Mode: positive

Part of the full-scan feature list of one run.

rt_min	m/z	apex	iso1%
16.84	542.580	3.6e1	-
16.85	703.681	5.9e1	-
16.85	399.305	4.6e1	-
16.85	146.986	4.2e1	-
16.85	530.479	4.0e1	-
16.85	502.429	2.0e1	-
16.86	553.550	7.2e1	-
16.86	627.555	4.9e1	-
16.86	469.932	4.1e1	-
16.86	438.390	2.2e1	-
16.86	326.885	2.1e1	-
16.87	510.507	9.3e1	-
16.87	537.507	6.4e1	-
16.88	526.535	9.6e1	-
16.88	414.268	6.4e1	-
16.88	506.468	6.0e1	-
16.88	487.365	4.4e1	-
16.88	713.675	4.1e1	-
16.88	440.431	1.6e1	-
16.89	591.562	9.3e1	-
16.89	570.576	6.4e1	-
16.89	701.669	5.9e1	-
16.89	689.655	5.8e1	-
16.89	491.426	2.9e1	-
16.89	789.769	2.2e1	-
16.90	672.635	9.8e1	-
16.90	671.624	5.9e1	-
16.90	492.439	3.6e1	-
16.90	392.302	2.0e1	-
16.90	628.588	8.6e1	-
16.90	589.550	8.4e1	-
16.90	615.568	7.7e1	-
16.90	670.622	7.4e1	-
16.90	656.633	6.9e1	-
16.90	717.692	3.9e1	-
16.91	690.685	9.6e1	-
16.91	563.529	8.0e1	-
16.91	560.525	7.9e1	-
16.91	699.650	7.1e1	-
16.91	587.538	5.2e1	-
16.91	744.742	4.0e1	-
16.91	634.885	3.7e1	-
16.91	530.475	3.3e1	-
16.91	513.520	2.7e1	-
16.92	656.608	8.6e1	-
16.92	553.540	8.0e1	-
16.92	575.522	7.5e1	-
16.92	734.746	6.1e1	-
16.92	414.281	6.1e1	-
16.92	569.572	5.7e1	-
16.92	401.941	3.4e1	-
16.92	102.089	2.8e1	-
16.93	688.666	9.9e1	-
16.93	665.654	8.2e1	-
16.93	697.624	5.8e1	-
16.94	265.970	9.1e1	-
16.94	362.934	8.0e1	-
16.94	147.935	2.8e1	-
16.94	170.098	2.0e1	-
16.95	581.584	9.4e1	-
16.95	579.565	9.3e1	-
16.95	565.541	8.9e1	-
16.95	647.621	8.6e1	-
16.95	600.555	8.1e1	-
16.95	519.455	4.1e1	-
16.95	436.385	1.6e1	-
16.95	642.600	8.0e1	-
16.95	601.541	7.7e1	-
16.95	684.642	6.5e1	-
16.95	738.708	3.2e1	-
16.96	668.626	6.0e1	-
16.96	772.772	2.2e1	-
16.97	514.519	3.9e1	-
16.97	394.312	2.7e1	-
16.97	1301.326	2.3e1	-
16.98	544.490	5.0e1	-
16.98	186.156	2.1e1	-
16.99	697.663	7.3e1	-
16.99	529.437	3.5e1	-
16.99	193.161	3.0e1	-
17.00	741.709	3.0e1	-
17.00	175.154	2.4e1	-
17.01	657.601	6.7e1	-
17.01	226.188	5.2e1	-
17.01	708.751	3.9e1	-
17.03	393.303	8.5e1	-
17.04	510.512	8.5e1	-
17.04	685.646	7.3e1	-
17.04	587.525	6.1e1	-
17.04	710.684	5.6e1	-
17.04	476.427	2.3e1	-
17.05	643.596	7.9e1	-
17.05	566.900	6.4e1	-
17.05	729.687	4.6e1	-
17.05	146.988	3.8e1	-
17.06	600.559	9.0e1	-
17.06	657.616	8.6e1	-
17.06	734.779	7.3e1	-
17.06	613.547	7.3e1	-
17.06	572.527	7.2e1	-
17.06	483.471	3.6e1	-
17.06	513.524	3.3e1	-
17.06	790.805	2.0e1	-
17.06	627.589	8.2e1	-
17.06	525.514	6.4e1	-
17.06	558.511	6.1e1	-
17.06	326.870	1.9e1	-
17.07	703.669	8.4e1	-
17.07	136.023	2.9e1	-
17.08	671.620	7.5e1	-
17.08	497.486	4.6e1	-
17.08	170.103	1.8e1	-
17.09	115.088	9.3e1	-
17.09	730.708	7.7e1	-
17.09	498.910	6.6e1	-
17.09	545.488	5.1e1	-
17.10	589.543	9.6e1	-
17.10	531.439	8.6e1	-
17.10	561.518	8.2e1	-
17.10	714.677	7.5e1	-
17.10	587.536	7.5e1	-
17.10	559.504	6.9e1	-
17.11	556.554	8.5e1	-
17.11	748.706	6.4e1	-
17.11	778.770	2.4e1	-
17.12	549.510	8.2e1	-
17.12	641.591	8.1e1	-
17.12	569.569	8.0e1	-
17.12	573.516	7.2e1	-
17.12	495.448	3.6e1	-
17.12	575.522	9.8e1	-
17.12	696.667	8.5e1	-
17.12	746.726	5.9e1	-
17.12	509.488	4.7e1	-
17.12	570.475	3.9e1	-
17.13	670.636	8.2e1	-
17.13	634.885	6.7e1	-
17.13	102.089	3.0e1	-
17.13	806.799	2.5e1	-
17.14	634.868	6.0e1	-
17.14	146.984	4.3e1	-
17.14	974.811	3.3e1	-
17.15	629.566	8.1e1	-
17.15	549.519	8.0e1	-
17.15	613.557	7.9e1	-
17.15	655.600	7.0e1	-
17.15	702.862	6.6e1	-
17.15	726.690	5.4e1	-
17.15	136.026	2.6e1	-
17.16	698.654	9.9e1	-
17.16	777.562	8.5e1	-
17.16	438.400	3.3e1	-
17.16	149.938	3.2e1	-
17.16	736.803	3.2e1	-
17.16	841.783	3.0e1	-
17.17	665.674	9.0e1	-
17.17	587.530	7.7e1	-
17.17	482.459	6.0e1	-
17.17	1301.331	5.5e1	-
17.17	537.929	3.3e1	-
17.17	753.413	5.6e1	-
17.17	713.660	5.4e1	-
17.18	520.484	9.9e1	-
17.18	547.503	7.5e1	-
17.18	450.401	2.7e1	-
17.19	494.475	5.9e1	-
17.21	628.583	9.7e1	-
17.21	689.675	9.4e1	-
17.21	611.618	9.0e1	-
17.21	566.894	8.9e1	-
17.21	583.596	8.3e1	-
17.21	498.502	6.5e1	-
17.21	518.478	6.1e1	-
17.21	341.271	2.8e1	-
17.22	438.388	3.0e1	-
17.23	573.514	8.2e1	-
17.23	535.498	7.9e1	-
17.23	542.553	6.4e1	-
17.23	511.498	5.4e1	-
17.23	480.452	5.2e1	-
17.23	798.778	3.0e1	-
17.23	465.415	2.8e1	-
17.23	512.523	9.4e1	-
17.23	703.665	9.0e1	-
17.23	523.502	7.3e1	-
17.23	527.524	5.9e1	-
17.23	519.465	4.8e1	-
17.23	773.781	3.9e1	-
17.24	558.505	7.3e1	-
17.24	683.624	6.4e1	-
17.24	468.461	4.5e1	-
17.24	938.755	2.9e1	-
17.25	689.659	9.6e1	-
17.25	734.763	9.4e1	-
17.25	679.686	8.9e1	-
17.25	671.618	8.1e1	-
17.25	723.729	5.0e1	-
17.25	491.438	3.3e1	-
17.26	546.506	9.7e1	-
17.26	598.626	8.0e1	-
17.26	740.704	5.3e1	-
17.26	727.671	5.2e1	-
17.27	685.653	8.6e1	-
17.27	401.935	3.9e1	-
17.28	643.596	9.7e1	-
17.28	553.547	9.7e1	-
17.28	600.557	9.6e1	-
17.28	506.471	8.3e1	-
17.28	744.739	7.3e1	-
17.28	507.463	5.2e1	-
17.28	129.988	4.8e1	-
17.28	709.720	4.4e1	-
17.28	502.420	2.6e1	-
17.28	770.837	9.7e1	-
17.28	443.333	8.0e1	-
17.28	469.934	6.0e1	-
17.28	1299.343	5.0e1	-
17.29	702.689	9.7e1	-
17.29	655.617	8.1e1	-
17.29	714.690	7.7e1	-
17.29	498.508	6.9e1	-
17.29	494.476	6.0e1	-
17.29	533.497	5.6e1	-
17.29	545.479	4.8e1	-
17.30	687.662	9.2e1	-
17.30	696.685	8.1e1	-
17.30	634.882	7.9e1	-
17.30	713.672	5.7e1	-
17.30	974.808	3.0e1	-
17.31	399.318	9.8e1	-
17.31	566.887	9.3e1	-
17.31	586.531	9.0e1	-
17.31	508.485	8.8e1	-
17.31	147.938	3.4e1	-
17.31	186.152	2.3e1	-
17.31	485.364	2.0e1	-
17.32	682.666	9.0e1	-
17.32	572.519	8.5e1	-
17.32	583.603	8.1e1	-
17.32	102.089	2.3e1	-
17.33	694.708	8.5e1	-
17.33	498.494	6.3e1	-
17.34	487.369	8.3e1	-
17.34	496.493	7.8e1	-
17.34	494.466	6.2e1	-
17.34	713.652	5.9e1	-
17.34	543.452	3.7e1	-
17.34	559.497	7.5e1	-
17.34	707.703	6.3e1	-
17.34	406.335	4.8e1	-
17.34	355.287	4.2e1	-
17.35	629.581	8.8e1	-
17.36	727.672	4.6e1	-
17.36	974.827	3.9e1	-
17.37	522.481	9.2e1	-
17.37	532.481	9.0e1	-
17.37	572.516	7.8e1	-
17.38	533.485	5.4e1	-
17.38	709.586	4.7e1	-
17.38	1013.869	2.9e1	-
17.38	945.864	2.3e1	-
17.39	691.687	9.1e1	-
17.39	585.495	5.8e1	-
17.39	763.741	3.2e1	-
17.39	482.469	6.1e1	-
17.39	776.764	3.8e1	-
17.40	689.680	8.8e1	-
17.40	655.597	8.5e1	-
17.40	525.508	7.4e1	-
17.40	518.465	6.1e1	-
17.40	758.744	4.5e1	-
17.40	763.502	3.8e1	-
17.41	586.528	8.1e1	-
17.41	532.484	7.5e1	-
17.41	599.527	6.6e1	-
17.41	583.623	6.2e1	-
17.41	906.848	4.9e1	-
17.41	504.473	3.9e1	-
17.42	699.644	7.0e1	-
17.42	715.667	6.7e1	-
17.42	809.865	3.9e1	-
17.43	512.520	8.1e1	-
17.43	478.442	4.0e1	-
17.43	355.279	3.5e1	-
17.44	693.697	8.9e1	-
17.45	566.889	9.7e1	-
17.45	508.489	9.1e1	-
17.45	685.643	8.5e1	-
17.45	496.486	8.4e1	-
17.45	669.625	7.8e1	-
17.45	657.603	9.2e1	-
17.45	713.666	7.9e1	-
17.45	712.687	6.1e1	-
17.45	711.653	5.4e1	-
17.45	481.449	3.5e1	-
17.46	806.769	2.0e1	-
17.47	600.552	9.3e1	-
17.47	561.519	8.5e1	-
17.47	655.606	7.3e1	-
17.48	537.520	8.7e1	-
17.48	714.696	8.6e1	-
17.48	497.483	3.8e1	-
17.49	716.689	9.5e1	-
17.49	566.900	9.4e1	-
17.49	698.656	7.8e1	-
17.49	838.853	7.6e1	-
17.49	535.508	6.9e1	-
17.49	723.653	6.6e1	-
17.49	487.369	4.9e1	-
17.49	500.511	4.6e1	-
17.49	468.451	3.6e1	-
17.50	671.628	8.9e1	-
17.50	573.517	8.2e1	-
17.50	828.762	2.1e1	-
17.50	668.635	8.9e1	-
17.50	720.729	7.6e1	-
17.50	572.518	7.6e1	-
17.50	736.701	6.4e1	-
17.50	1300.339	5.8e1	-
17.50	663.463	3.9e1	-
17.50	786.772	3.8e1	-
17.50	490.437	3.4e1	-
17.51	670.629	9.8e1	-
17.51	669.605	7.5e1	-
17.51	573.502	7.2e1	-
17.51	744.728	7.1e1	-
17.51	685.437	6.5e1	-
17.51	443.329	4.0e1	-
17.52	508.483	8.6e1	-
17.52	546.493	8.4e1	-
17.52	498.503	7.2e1	-
17.52	467.438	2.3e1	-
17.53	685.635	8.5e1	-
17.53	586.536	8.2e1	-
17.53	726.688	6.6e1	62
17.53	774.784	4.1e1	-
17.53	147.934	2.2e1	-
17.54	496.481	6.6e1	-
17.54	625.528	4.0e1	-
17.55	115.089	9.7e1	-
17.55	687.651	8.5e1	-
17.55	547.502	7.5e1	-
17.55	753.654	1.9e1	-
17.56	682.654	9.7e1	-
17.56	629.571	9.1e1	-
17.56	563.531	9.7e1	-
17.56	691.664	8.8e1	-
17.56	506.465	7.5e1	-
17.56	732.722	7.2e1	-
17.56	733.696	5.3e1	-
17.56	129.990	4.7e1	-
17.56	530.454	4.2e1	-
17.57	697.639	6.8e1	-
17.58	567.561	9.4e1	-
17.58	549.512	8.3e1	-
17.58	679.680	7.4e1	-
17.58	740.728	4.6e1	-
17.59	587.535	7.1e1	-
17.61	103.959	4.2e1	-
17.61	750.783	3.5e1	-
17.62	655.568	5.6e1	-
17.62	746.726	5.2e1	-
17.62	413.272	5.1e1	-
17.62	406.329	4.6e1	-
17.63	671.605	7.7e1	-
17.63	586.534	6.3e1	-
17.63	724.706	5.2e1	-
17.64	734.774	8.6e1	-
17.64	1299.313	7.5e1	-
17.64	809.860	6.6e1	-
17.64	938.788	5.8e1	-
17.64	1450.723	5.6e1	-
17.64	597.504	3.6e1	-
17.64	1383.730	2.6e1	-
17.65	469.924	6.8e1	-
17.65	760.774	6.6e1	-
17.65	877.865	6.5e1	-
17.65	711.645	4.6e1	-
17.65	519.464	3.9e1	-
17.66	870.798	6.7e1	-
17.66	754.719	4.3e1	-
17.66	1278.757	3.6e1	-
17.66	1353.788	3.6e1	-
17.66	493.442	2.5e1	-
17.67	1314.775	8.0e1	-
17.67	567.571	7.8e1	-
17.67	1246.779	9.1e1	-
17.67	716.689	8.3e1	-
17.67	684.634	7.9e1	-
17.67	508.493	7.3e1	-
17.67	469.933	6.6e1	-
17.67	570.592	5.5e1	-
17.67	401.944	5.3e1	-
17.67	556.484	3.3e1	-
17.68	631.583	9.8e1	-
17.68	732.709	6.8e1	-
17.68	1006.759	5.2e1	-
17.69	673.645	9.8e1	-
17.69	706.689	9.6e1	-
17.69	615.557	8.3e1	-
